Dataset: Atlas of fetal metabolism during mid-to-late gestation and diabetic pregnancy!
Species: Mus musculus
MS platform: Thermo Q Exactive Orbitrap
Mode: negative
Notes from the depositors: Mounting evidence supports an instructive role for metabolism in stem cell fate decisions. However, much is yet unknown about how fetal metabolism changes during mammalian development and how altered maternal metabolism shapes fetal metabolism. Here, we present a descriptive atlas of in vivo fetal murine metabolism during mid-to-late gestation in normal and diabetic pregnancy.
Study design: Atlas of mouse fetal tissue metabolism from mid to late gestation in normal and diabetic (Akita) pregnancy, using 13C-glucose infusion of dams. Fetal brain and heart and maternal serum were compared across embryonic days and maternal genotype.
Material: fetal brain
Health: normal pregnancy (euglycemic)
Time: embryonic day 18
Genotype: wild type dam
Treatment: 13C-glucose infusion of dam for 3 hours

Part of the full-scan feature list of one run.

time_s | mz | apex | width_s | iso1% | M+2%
1294 | 120.9702 | 1.7e5 | 472 | - | -
1294 | 232.9475 | 2.2e4 | 148 | - | -
1294 | 288.0681 | 1.9e4 | 169 | - | -
1294 | 76.9895 | 1.4e4 | 217 | - | -
1294 | 294.9215 | 1.0e4 | 145 | - | -
1294 | 111.0068 | 9.4e3 | 193 | - | -
1294 | 174.9723 | 8.9e3 | 97 | - | -
1297 | 184.9845 | 2.2e4 | 41 | - | -
1297 | 105.9339 | 1.5e4 | 62 | - | -
1297 | 166.0594 | 1.4e4 | 45 | - | -
1297 | 182.9262 | 9.4e3 | 24 | - | -
1301 | 350.8917 | 8.8e3 | 148 | - | -
1304 | 134.9834 | 6.9e4 | 169 | - | -
1304 | 251.9451 | 2.5e4 | 175 | - | -
1308 | 328.8850 | 1.3e4 | 158 | - | -
1311 | 192.9175 | 1.0e4 | 145 | - | -
1311 | 208.9515 | 1.0e4 | 144 | - | -
1315 | 152.9814 | 3.2e4 | 162 | - | -
1315 | 184.9505 | 1.9e4 | 55 | - | -
1318 | 252.9416 | 2.6e4 | 162 | - | -
1321 | 388.8505 | 1.2e4 | 169 | - | -
1321 | 112.9340 | 1.0e4 | 179 | - | -
1325 | 312.9077 | 1.7e4 | 141 | - | -
1325 | 320.8886 | 8.8e3 | 134 | - | -
1328 | 154.9576 | 5.7e4 | 169 | - | -
1328 | 127.0492 | 2.4e4 | 216 | - | -
1328 | 272.9146 | 1.2e4 | 152 | - | -
1331 | 370.8900 | 1.2e4 | 158 | - | -
1331 | 410.8321 | 9.8e3 | 141 | - | -
1331 | 354.0393 | 9.8e3 | 148 | - | -
1335 | 154.9701 | 4.1e4 | 158 | - | -
1335 | 212.9483 | 2.4e4 | 148 | - | -
1335 | 142.9610 | 2.0e4 | 162 | - | -
1335 | 276.9241 | 1.8e4 | 152 | - | -
1335 | 372.8735 | 1.8e4 | 165 | - | -
1335 | 133.0162 | 1.2e4 | 173 | - | -
1335 | 505.9838 | 1.0e4 | 176 | - | -
1338 | 184.9880 | 2.1e4 | 24 | - | -
1338 | 447.9924 | 1.3e4 | 178 | - | -
1342 | 173.9680 | 1.4e4 | 182 | - | -
